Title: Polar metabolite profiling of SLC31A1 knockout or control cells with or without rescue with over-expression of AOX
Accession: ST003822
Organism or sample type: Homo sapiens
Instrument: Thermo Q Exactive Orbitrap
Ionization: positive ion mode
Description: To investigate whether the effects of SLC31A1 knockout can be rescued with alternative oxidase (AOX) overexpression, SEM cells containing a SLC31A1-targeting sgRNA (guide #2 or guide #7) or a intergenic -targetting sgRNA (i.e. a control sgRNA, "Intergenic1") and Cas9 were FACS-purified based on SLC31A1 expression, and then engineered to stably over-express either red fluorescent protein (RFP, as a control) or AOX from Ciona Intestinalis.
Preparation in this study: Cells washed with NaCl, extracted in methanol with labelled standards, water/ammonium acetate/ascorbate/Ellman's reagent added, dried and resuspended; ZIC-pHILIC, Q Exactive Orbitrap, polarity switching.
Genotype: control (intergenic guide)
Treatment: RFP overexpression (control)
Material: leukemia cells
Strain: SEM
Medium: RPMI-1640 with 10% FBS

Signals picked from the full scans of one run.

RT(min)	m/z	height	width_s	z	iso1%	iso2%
17.92	960.251	2.2e5	12	-	-	-
17.92	949.260	2.2e5	25	2	84	-
17.92	700.791	2.2e5	20	-	-	-
17.92	464.856	2.1e5	19	-	-	-
17.92	815.742	2.1e5	23	-	-	-
17.92	803.280	2.0e5	15	2	64	-
17.92	697.316	1.8e5	23	-	-	-
17.92	686.324	1.8e5	22	-	-	-
17.92	750.295	1.6e5	16	-	-	-
17.92	644.337	1.6e5	12	-	-	-
17.92	843.294	1.6e5	18	-	-	-
17.92	85.219	1.5e5	18	-	-	-
17.92	677.305	1.4e5	12	-	-	-
17.92	100.752	1.4e5	13	-	-	-
17.92	708.306	1.3e5	19	-	-	-
17.92	72.081	1.3e5	35	-	-	-
17.92	400.901	1.3e5	20	-	-	-
17.92	951.734	1.2e5	22	-	-	-
17.92	86.974	1.0e5	26	-	-	-
17.92	80.085	9.5e4	7	-	-	-
17.92	75.055	8.6e4	12	-	-	-
17.95	561.826	3.4e5	18	-	-	-
17.95	976.660	3.3e5	18	-	-	-
17.95	667.791	3.2e5	19	-	-	-
17.95	972.715	3.0e5	28	-	-	-
17.95	638.793	2.6e5	25	-	-	-
17.95	981.733	2.1e5	22	-	-	-
17.95	927.282	1.8e5	12	-	-	-
17.95	773.749	1.7e5	6	-	-	-
17.95	73.196	1.4e5	19	-	-	-
17.95	213.939	1.2e5	7	-	-	-
17.97	549.870	3.3e5	26	-	-	-
17.97	488.868	3.1e5	25	-	-	-
17.97	699.790	2.9e5	25	-	-	-
17.97	659.775	2.9e5	20	-	-	-
17.97	907.272	2.9e5	10	2	142	-
17.97	528.887	2.8e5	25	-	-	-
17.97	888.734	2.7e5	18	-	-	-
17.97	793.760	2.7e5	23	-	-	-
17.97	234.823	2.6e5	28	-	-	-
